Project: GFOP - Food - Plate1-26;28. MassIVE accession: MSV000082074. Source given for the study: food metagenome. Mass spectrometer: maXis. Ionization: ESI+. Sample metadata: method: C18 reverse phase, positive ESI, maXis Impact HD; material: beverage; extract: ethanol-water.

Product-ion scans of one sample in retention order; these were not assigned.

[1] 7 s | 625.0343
MZ=477.9883|INT=39; MZ=540.0058|INT=101; MZ=558.0173|INT=35; MZ=622.0290|INT=999; MZ=623.0321|INT=172

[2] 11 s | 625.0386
MZ=477.9891|INT=48; MZ=540.0063|INT=113; MZ=558.0170|INT=43; MZ=622.0290|INT=999; MZ=623.0322|INT=178

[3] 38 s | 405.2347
MZ=72.0828|INT=37; MZ=101.0718|INT=49; MZ=116.0714|INT=36; MZ=128.1088|INT=63; MZ=129.1057|INT=66; MZ=171.1446|INT=35; MZ=173.1290|INT=999; MZ=174.1324|INT=120; MZ=195.1122|INT=37; MZ=201.1216|INT=194; MZ=205.1172|INT=66; MZ=227.1033|INT=73

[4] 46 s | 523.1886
MZ=85.0299|INT=54; MZ=91.0397|INT=94; MZ=97.0285|INT=30; MZ=127.0385|INT=99; MZ=138.0664|INT=38; MZ=145.0495|INT=270; MZ=163.0601|INT=400; MZ=181.0719|INT=999; MZ=182.0744|INT=95; MZ=325.1113|INT=67

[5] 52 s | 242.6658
MZ=72.0823|INT=44; MZ=86.0999|INT=54; MZ=116.0702|INT=37; MZ=119.0498|INT=87; MZ=121.0278|INT=53; MZ=135.0682|INT=84; MZ=136.0751|INT=177; MZ=146.0579|INT=127; MZ=147.0470|INT=72; MZ=149.0487|INT=338; MZ=158.0920|INT=57; MZ=162.0505|INT=35; MZ=163.0625|INT=50; MZ=164.0705|INT=999; MZ=165.0728|INT=153; MZ=175.1192|INT=144

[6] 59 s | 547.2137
MZ=146.0606|INT=96; MZ=159.0901|INT=36; MZ=188.0708|INT=999; MZ=189.0743|INT=163; MZ=205.0969|INT=305; MZ=206.0991|INT=37

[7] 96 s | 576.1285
MZ=180.0631|INT=34; MZ=192.0333|INT=176; MZ=210.0424|INT=351; MZ=218.0101|INT=124; MZ=228.0544|INT=248; MZ=236.0232|INT=455; MZ=237.0266|INT=52; MZ=254.0335|INT=999; MZ=255.0359|INT=112; MZ=272.0457|INT=313; MZ=277.0013|INT=59; MZ=327.1025|INT=193; MZ=328.1028|INT=45; MZ=345.1131|INT=250; MZ=346.1177|INT=64; MZ=358.0609|INT=56; MZ=371.0897|INT=108; MZ=397.0726|INT=410; MZ=398.0727|INT=88; MZ=415.0824|INT=976; MZ=416.0867|INT=175; MZ=417.0852|INT=47

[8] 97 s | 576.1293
MZ=105.0338|INT=37; MZ=123.0437|INT=42; MZ=127.0386|INT=76; MZ=139.0407|INT=59; MZ=163.0423|INT=66; MZ=192.0336|INT=278; MZ=210.0430|INT=265; MZ=218.0114|INT=77; MZ=219.0166|INT=37; MZ=228.0541|INT=245; MZ=236.0240|INT=467; MZ=237.0264|INT=57; MZ=246.0634|INT=33; MZ=247.0601|INT=77; MZ=254.0340|INT=999; MZ=255.0379|INT=104; MZ=271.0620|INT=46; MZ=272.0429|INT=381; MZ=273.0477|INT=37; MZ=275.0553|INT=97; MZ=287.0549|INT=82; MZ=289.0708|INT=66; MZ=309.0915|INT=33; MZ=327.1001|INT=251; MZ=345.1121|INT=194; MZ=346.1141|INT=54; MZ=353.0820|INT=52; MZ=358.0589|INT=41; MZ=371.0910|INT=63; MZ=376.0702|INT=41; MZ=397.0720|INT=369; MZ=398.0742|INT=90; MZ=409.0881|INT=70; MZ=415.0814|INT=963; MZ=416.0869|INT=182; MZ=417.0818|INT=48

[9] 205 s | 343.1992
MZ=99.0455|INT=35; MZ=101.0237|INT=38; MZ=102.0927|INT=71; MZ=123.1164|INT=168; MZ=145.0496|INT=501; MZ=162.0762|INT=48; MZ=202.1075|INT=999; MZ=203.1110|INT=121; MZ=228.1229|INT=71; MZ=243.1466|INT=80; MZ=324.2133|INT=34

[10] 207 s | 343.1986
MZ=84.0799|INT=78; MZ=86.0942|INT=54; MZ=101.0221|INT=62; MZ=102.0928|INT=90; MZ=123.1166|INT=255; MZ=124.1203|INT=53; MZ=130.0523|INT=50; MZ=143.0953|INT=92; MZ=145.0506|INT=695; MZ=162.0755|INT=57; MZ=166.0979|INT=44; MZ=202.1066|INT=999; MZ=203.1109|INT=46; MZ=228.1220|INT=84; MZ=243.1493|INT=91; MZ=341.1527|INT=61

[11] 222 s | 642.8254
MZ=70.0677|INT=56; MZ=127.0869|INT=54; MZ=155.0811|INT=145; MZ=205.0810|INT=60; MZ=228.1310|INT=31; MZ=284.1301|INT=38; MZ=302.1343|INT=999; MZ=303.1385|INT=160; MZ=401.2027|INT=55; MZ=511.2512|INT=31; MZ=528.2693|INT=35

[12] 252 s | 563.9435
MZ=70.0665|INT=129; MZ=84.0817|INT=38; MZ=104.0535|INT=63; MZ=129.1018|INT=77; MZ=132.0827|INT=30; MZ=144.0815|INT=45; MZ=146.0592|INT=210; MZ=157.0975|INT=37; MZ=159.0923|INT=214; MZ=183.1496|INT=547; MZ=184.1520|INT=58; MZ=188.0706|INT=999; MZ=189.0731|INT=131; MZ=205.0975|INT=249; MZ=206.1013|INT=47; MZ=211.1442|INT=133; MZ=268.1653|INT=59; MZ=318.1811|INT=45; MZ=355.1953|INT=40; MZ=415.2314|INT=31; MZ=484.2401|INT=33; MZ=522.2529|INT=30

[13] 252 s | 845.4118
MZ=70.0664|INT=48; MZ=159.0912|INT=40; MZ=183.1494|INT=728; MZ=184.1521|INT=92; MZ=188.0703|INT=97; MZ=205.0958|INT=97; MZ=211.1447|INT=386; MZ=212.1474|INT=56; MZ=268.1668|INT=89; MZ=318.1813|INT=134; MZ=355.2003|INT=44; MZ=415.2342|INT=545; MZ=416.2387|INT=151; MZ=417.2433|INT=25; MZ=484.2379|INT=44; MZ=546.2745|INT=50; MZ=563.7700|INT=24; MZ=598.2883|INT=34; MZ=600.2957|INT=40; MZ=612.3008|INT=30; MZ=638.2994|INT=31; MZ=672.8306|INT=24; MZ=677.8281|INT=29; MZ=678.3253|INT=39; MZ=686.8253|INT=56; MZ=687.3237|INT=42; MZ=687.8256|INT=27; MZ=729.3660|INT=49; MZ=729.8751|INT=39; MZ=743.3646|INT=90; MZ=743.8674|INT=85; MZ=744.3627|INT=39; MZ=814.3574|INT=44; MZ=836.4048|INT=27; MZ=836.9029|INT=27; MZ=845.4106|INT=999

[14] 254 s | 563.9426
MZ=70.0666|INT=149; MZ=86.0976|INT=56; MZ=102.0566|INT=32; MZ=104.0536|INT=52; MZ=129.1021|INT=111; MZ=130.0656|INT=38; MZ=130.0881|INT=37; MZ=132.0815|INT=34; MZ=133.0871|INT=34; MZ=144.0811|INT=49; MZ=146.0604|INT=232; MZ=157.0989|INT=34; MZ=159.0932|INT=209; MZ=183.1495|INT=723; MZ=184.1519|INT=96; MZ=185.0910|INT=35; MZ=188.0703|INT=999; MZ=189.0745|INT=127; MZ=203.1032|INT=34; MZ=205.0979|INT=293; MZ=206.0994|INT=34; MZ=211.1439|INT=123; MZ=240.1384|INT=33; MZ=244.0942|INT=35; MZ=268.1673|INT=69; MZ=313.1151|INT=32; MZ=331.1238|INT=35; MZ=355.1994|INT=36; MZ=415.2355|INT=53; MZ=484.2432|INT=36

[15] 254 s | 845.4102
MZ=70.0668|INT=61; MZ=86.0970|INT=37; MZ=183.1502|INT=900; MZ=184.1506|INT=123; MZ=188.0704|INT=130; MZ=205.0977|INT=156; MZ=211.1446|INT=539; MZ=212.1440|INT=86; MZ=227.1270|INT=35; MZ=268.1660|INT=106; MZ=318.1818|INT=175; MZ=355.1960|INT=80; MZ=415.2339|INT=666; MZ=416.2404|INT=165; MZ=462.2333|INT=37; MZ=466.2332|INT=37; MZ=484.2416|INT=71; MZ=485.2425|INT=39; MZ=546.2737|INT=55; MZ=612.2971|INT=41; MZ=612.7858|INT=46; MZ=621.2977|INT=58; MZ=638.7994|INT=35; MZ=677.8337|INT=75; MZ=678.3544|INT=36; MZ=686.8247|INT=62; MZ=687.3315|INT=69; MZ=729.3796|INT=47; MZ=729.8763|INT=67; MZ=734.3668|INT=44; MZ=743.3690|INT=90; MZ=743.8645|INT=72; MZ=744.3690|INT=69; MZ=836.4106|INT=42; MZ=836.8969|INT=46; MZ=845.4116|INT=999

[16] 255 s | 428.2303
MZ=136.0709|INT=48; MZ=137.0945|INT=87; MZ=164.0844|INT=78; MZ=165.0913|INT=999; MZ=202.1103|INT=64; MZ=205.1178|INT=54; MZ=273.0409|INT=191; MZ=274.0455|INT=115; MZ=426.2208|INT=54; MZ=428.2302|INT=184

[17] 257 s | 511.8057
MZ=70.0665|INT=270; MZ=72.0820|INT=149; MZ=86.0973|INT=450; MZ=112.0863|INT=113; MZ=115.0877|INT=80; MZ=136.0756|INT=699; MZ=185.1649|INT=939; MZ=186.1677|INT=83; MZ=213.1607|INT=119; MZ=233.1283|INT=999; MZ=234.1314|INT=139; MZ=235.1433|INT=287; MZ=239.1502|INT=255; MZ=240.1523|INT=49; MZ=256.1779|INT=63; MZ=261.1229|INT=479; MZ=262.1262|INT=76; MZ=263.1378|INT=136; MZ=275.1501|INT=168; MZ=295.1633|INT=145; MZ=321.1576|INT=83; MZ=349.1887|INT=63; MZ=360.1924|INT=69; MZ=377.2194|INT=45; MZ=402.2138|INT=150; MZ=403.2186|INT=59; MZ=405.7299|INT=475; MZ=406.2300|INT=310; MZ=406.7313|INT=58; MZ=419.2383|INT=112; MZ=420.2414|INT=57; MZ=434.2391|INT=212; MZ=437.2518|INT=117; MZ=451.2670|INT=144; MZ=452.2693|INT=63; MZ=499.2673|INT=102

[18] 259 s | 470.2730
MZ=84.0450|INT=514; MZ=89.0614|INT=920; MZ=120.0809|INT=999; MZ=133.0865|INT=406; MZ=163.0394|INT=431; MZ=306.1528|INT=445

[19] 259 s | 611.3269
MZ=87.0429|INT=21; MZ=89.0607|INT=43; MZ=120.0809|INT=31; MZ=133.0856|INT=45; MZ=177.1126|INT=21; MZ=199.1022|INT=23; MZ=217.1083|INT=25; MZ=243.1261|INT=24; MZ=245.1353|INT=26; MZ=305.1520|INT=29; MZ=349.1825|INT=35; MZ=350.1927|INT=22; MZ=393.2166|INT=44; MZ=437.2399|INT=36; MZ=481.2659|INT=21; MZ=608.3146|INT=190; MZ=608.8141|INT=105; MZ=609.3181|INT=47; MZ=611.3235|INT=999

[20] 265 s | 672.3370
MZ=70.0665|INT=81; MZ=84.0813|INT=47; MZ=86.0978|INT=31; MZ=104.0539|INT=45; MZ=129.1020|INT=112; MZ=133.0859|INT=37; MZ=144.0791|INT=37; MZ=146.0597|INT=161; MZ=159.0920|INT=206; MZ=167.0810|INT=35; MZ=183.1489|INT=266; MZ=184.1073|INT=73; MZ=184.1509|INT=36; MZ=188.0708|INT=999; MZ=189.0737|INT=136; MZ=205.0977|INT=374; MZ=206.0999|INT=48; MZ=211.1435|INT=183; MZ=212.1025|INT=250; MZ=213.1044|INT=33; MZ=308.1618|INT=32; MZ=309.1549|INT=39; MZ=318.1819|INT=60; MZ=325.1855|INT=131; MZ=405.2136|INT=36; MZ=415.2354|INT=88; MZ=416.2364|INT=31; MZ=422.2394|INT=69; MZ=507.3287|INT=38; MZ=535.3238|INT=48

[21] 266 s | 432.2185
MZ=103.0563|INT=80; MZ=120.0814|INT=999; MZ=121.0842|INT=91; MZ=137.0932|INT=43; MZ=141.1020|INT=208; MZ=145.0491|INT=54; MZ=164.0826|INT=87; MZ=165.0908|INT=965; MZ=166.0952|INT=157; MZ=169.0977|INT=303; MZ=188.0716|INT=108; MZ=195.1515|INT=58; MZ=197.1285|INT=63; MZ=199.1076|INT=177; MZ=202.1087|INT=67; MZ=217.1340|INT=217; MZ=223.1085|INT=50; MZ=223.1463|INT=49; MZ=227.1014|INT=310; MZ=243.1461|INT=41; MZ=245.1271|INT=230; MZ=298.1547|INT=92; MZ=316.1605|INT=97; MZ=326.1706|INT=193; MZ=374.1698|INT=62; MZ=413.2117|INT=65; MZ=430.3808|INT=107

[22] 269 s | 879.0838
MZ=70.0665|INT=116; MZ=141.1009|INT=112; MZ=159.0911|INT=206; MZ=169.0992|INT=162; MZ=183.1494|INT=999; MZ=184.1508|INT=218; MZ=188.0709|INT=382; MZ=205.0978|INT=474; MZ=211.1446|INT=497; MZ=212.1025|INT=460; MZ=212.1472|INT=126; MZ=245.0916|INT=112; MZ=256.1322|INT=117; MZ=318.1804|INT=266; MZ=408.1987|INT=175; MZ=415.2350|INT=920; MZ=416.2358|INT=333; MZ=419.1967|INT=141; MZ=465.2214|INT=285; MZ=465.7236|INT=140; MZ=513.7503|INT=291; MZ=514.2460|INT=149; MZ=534.2204|INT=249; MZ=547.7797|INT=139; MZ=556.2905|INT=141; MZ=570.2932|INT=175; MZ=599.2966|INT=148; MZ=605.2543|INT=308; MZ=606.2651|INT=189; MZ=647.3137|INT=118; MZ=690.3441|INT=184; MZ=700.3276|INT=140; MZ=718.3417|INT=942; MZ=719.3472|INT=403; MZ=720.3499|INT=118; MZ=735.3438|INT=168

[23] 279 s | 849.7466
MZ=70.0662|INT=156; MZ=146.0608|INT=98; MZ=159.0921|INT=154; MZ=169.0963|INT=117; MZ=183.1489|INT=530; MZ=184.1500|INT=76; MZ=188.0704|INT=842; MZ=189.0720|INT=106; MZ=205.0970|INT=603; MZ=206.1001|INT=117; MZ=211.1447|INT=396; MZ=212.1020|INT=353; MZ=256.1299|INT=135; MZ=318.1813|INT=216; MZ=408.2030|INT=158; MZ=415.2333|INT=999; MZ=416.2354|INT=169; MZ=419.1907|INT=118; MZ=422.2411|INT=97; MZ=462.2410|INT=79; MZ=490.2228|INT=93; MZ=514.2493|INT=136; MZ=516.2079|INT=77; MZ=534.2200|INT=204; MZ=535.2211|INT=97; MZ=546.2809|INT=83; MZ=547.7822|INT=84; MZ=556.2905|INT=123; MZ=605.2594|INT=302; MZ=606.2677|INT=116; MZ=647.3148|INT=82; MZ=690.3508|INT=278; MZ=700.3394|INT=110; MZ=718.3423|INT=642; MZ=719.3430|INT=280; MZ=720.3491|INT=96

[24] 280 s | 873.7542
MZ=70.0664|INT=132; MZ=129.1009|INT=68; MZ=141.1016|INT=76; MZ=146.0609|INT=117; MZ=159.0924|INT=160; MZ=169.0981|INT=120; MZ=183.1487|INT=660; MZ=184.1523|INT=83; MZ=188.0707|INT=872; MZ=189.0744|INT=114; MZ=205.0967|INT=556; MZ=206.1015|INT=80; MZ=211.1444|INT=419; MZ=212.1030|INT=259; MZ=212.1474|INT=77; MZ=256.1292|INT=66; MZ=318.1807|INT=232; MZ=415.2338|INT=999; MZ=416.2382|INT=272; MZ=422.2424|INT=90; MZ=462.2373|INT=83; MZ=465.2209|INT=102; MZ=465.7220|INT=66; MZ=513.7494|INT=93; MZ=514.2465|INT=76; MZ=516.2067|INT=67; MZ=534.2188|INT=181; MZ=546.2720|INT=66; MZ=605.2561|INT=254; MZ=606.2587|INT=105; MZ=647.3058|INT=84; MZ=690.3456|INT=184; MZ=700.3250|INT=79; MZ=718.3412|INT=573; MZ=719.3423|INT=177; MZ=720.3446|INT=88

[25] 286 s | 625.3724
MZ=477.9890|INT=48; MZ=540.0057|INT=123; MZ=558.0160|INT=42; MZ=622.0288|INT=999; MZ=623.0314|INT=258

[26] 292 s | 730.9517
MZ=70.0671|INT=89; MZ=86.0970|INT=68; MZ=169.1335|INT=999; MZ=170.1371|INT=90; MZ=183.1501|INT=117; MZ=197.1281|INT=765; MZ=198.1318|INT=95; MZ=211.1437|INT=160; MZ=231.1701|INT=267; MZ=310.2119|INT=200; MZ=311.2130|INT=49; MZ=324.2274|INT=69; MZ=367.2331|INT=109; MZ=388.7396|INT=56; MZ=441.3078|INT=142; MZ=461.2672|INT=50; MZ=461.7698|INT=53; MZ=496.8079|INT=51; MZ=497.3027|INT=49; MZ=510.8021|INT=298; MZ=511.3024|INT=215; MZ=511.8039|INT=46; MZ=545.3311|INT=86; MZ=545.8324|INT=50; MZ=559.3271|INT=318; MZ=559.8282|INT=187; MZ=560.3344|INT=76; MZ=601.8760|INT=46; MZ=602.3725|INT=60; MZ=615.8712|INT=407; MZ=616.3742|INT=321; MZ=616.8704|INT=93; MZ=672.4152|INT=225; MZ=672.9117|INT=170; MZ=673.4164|INT=77; MZ=730.9517|INT=622

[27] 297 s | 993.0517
MZ=101.0725|INT=244; MZ=169.1331|INT=238; MZ=197.1290|INT=286; MZ=226.1204|INT=191; MZ=230.1139|INT=249; MZ=244.1647|INT=261; MZ=249.1584|INT=317; MZ=258.1068|INT=266; MZ=277.1567|INT=196; MZ=296.1955|INT=466; MZ=324.2290|INT=179; MZ=340.1609|INT=504; MZ=395.2682|INT=256; MZ=405.2108|INT=534; MZ=421.1706|INT=185; MZ=425.2491|INT=201; MZ=441.3038|INT=238; MZ=453.2460|INT=650; MZ=455.2553|INT=185; MZ=534.2556|INT=696; MZ=535.2584|INT=163; MZ=537.3006|INT=210; MZ=540.2762|INT=180; MZ=583.3253|INT=238; MZ=635.3563|INT=346; MZ=638.3555|INT=412; MZ=653.3619|INT=999; MZ=654.3627|INT=380; MZ=761.7439|INT=595; MZ=762.0795|INT=567; MZ=762.4138|INT=536; MZ=762.7450|INT=385; MZ=834.4777|INT=191; MZ=843.4614|INT=244; MZ=882.4887|INT=171; MZ=939.0301|INT=178

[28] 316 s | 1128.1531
MZ=120.0812|INT=72; MZ=211.1442|INT=99; MZ=231.1701|INT=77; MZ=233.1648|INT=217; MZ=258.1086|INT=95; MZ=261.1602|INT=594; MZ=262.1629|INT=80; MZ=277.1545|INT=82; MZ=292.1281|INT=142; MZ=374.2444|INT=481; MZ=375.2469|INT=136; MZ=405.2121|INT=151; MZ=421.1729|INT=191; MZ=441.3073|INT=380; MZ=442.3099|INT=94; MZ=509.3133|INT=117; MZ=534.2546|INT=115; MZ=537.3074|INT=151; MZ=665.3663|INT=176; MZ=666.3642|INT=103; MZ=681.3256|INT=86; MZ=731.4542|INT=71; MZ=766.4142|INT=96; MZ=794.4082|INT=489; MZ=795.4123|INT=222; MZ=898.5529|INT=81; MZ=990.5276|INT=77; MZ=1012.5767|INT=88; MZ=1013.0721|INT=111; MZ=1013.5759|INT=76; MZ=1069.1156|INT=83; MZ=1069.6111|INT=80; MZ=1094.6731|INT=107; MZ=1103.6165|INT=90; MZ=1104.6140|INT=70; MZ=1128.1543|INT=999

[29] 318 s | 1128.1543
MZ=120.0808|INT=102; MZ=136.0741|INT=114; MZ=231.1715|INT=134; MZ=233.1651|INT=280; MZ=258.1078|INT=185; MZ=261.1605|INT=831; MZ=262.1646|INT=134; MZ=292.1284|INT=216; MZ=324.2269|INT=127; MZ=374.2436|INT=665; MZ=375.2473|INT=198; MZ=405.2110|INT=226; MZ=421.1715|INT=289; MZ=441.3075|INT=465; MZ=442.3102|INT=154; MZ=509.3131|INT=169; MZ=534.2570|INT=164; MZ=537.3087|INT=193; MZ=665.3672|INT=277; MZ=666.3717|INT=154; MZ=681.3254|INT=116; MZ=730.9547|INT=101; MZ=731.4566|INT=114; MZ=766.4152|INT=124; MZ=777.3832|INT=102; MZ=794.4069|INT=606; MZ=795.4107|INT=308; MZ=1012.5720|INT=101; MZ=1013.0776|INT=124; MZ=1013.5696|INT=129; MZ=1069.1108|INT=124; MZ=1069.6167|INT=109; MZ=1094.6768|INT=160; MZ=1095.6757|INT=102; MZ=1103.6140|INT=122; MZ=1128.1547|INT=999

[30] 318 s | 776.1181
MZ=70.0665|INT=84; MZ=86.0972|INT=344; MZ=118.0850|INT=71; MZ=120.0825|INT=204; MZ=136.0750|INT=187; MZ=169.1326|INT=189; MZ=181.0973|INT=72; MZ=183.1491|INT=144; MZ=191.1171|INT=305; MZ=197.1270|INT=65; MZ=199.1835|INT=96; MZ=211.1438|INT=106; MZ=219.1122|INT=777; MZ=220.1183|INT=95; MZ=231.1710|INT=429; MZ=241.0845|INT=59; MZ=258.1093|INT=124; MZ=261.1599|INT=97; MZ=287.1741|INT=68; MZ=292.1309|INT=212; MZ=310.2163|INT=77; MZ=332.1962|INT=999; MZ=333.1988|INT=145; MZ=337.1547|INT=59; MZ=365.1088|INT=61; MZ=405.2194|INT=71; MZ=417.2810|INT=66; MZ=421.1746|INT=112; MZ=441.3039|INT=77; MZ=445.2784|INT=213; MZ=450.2447|INT=74; MZ=580.3585|INT=64; MZ=608.3448|INT=84; MZ=683.4035|INT=61; MZ=711.3984|INT=136; MZ=736.4004|INT=83
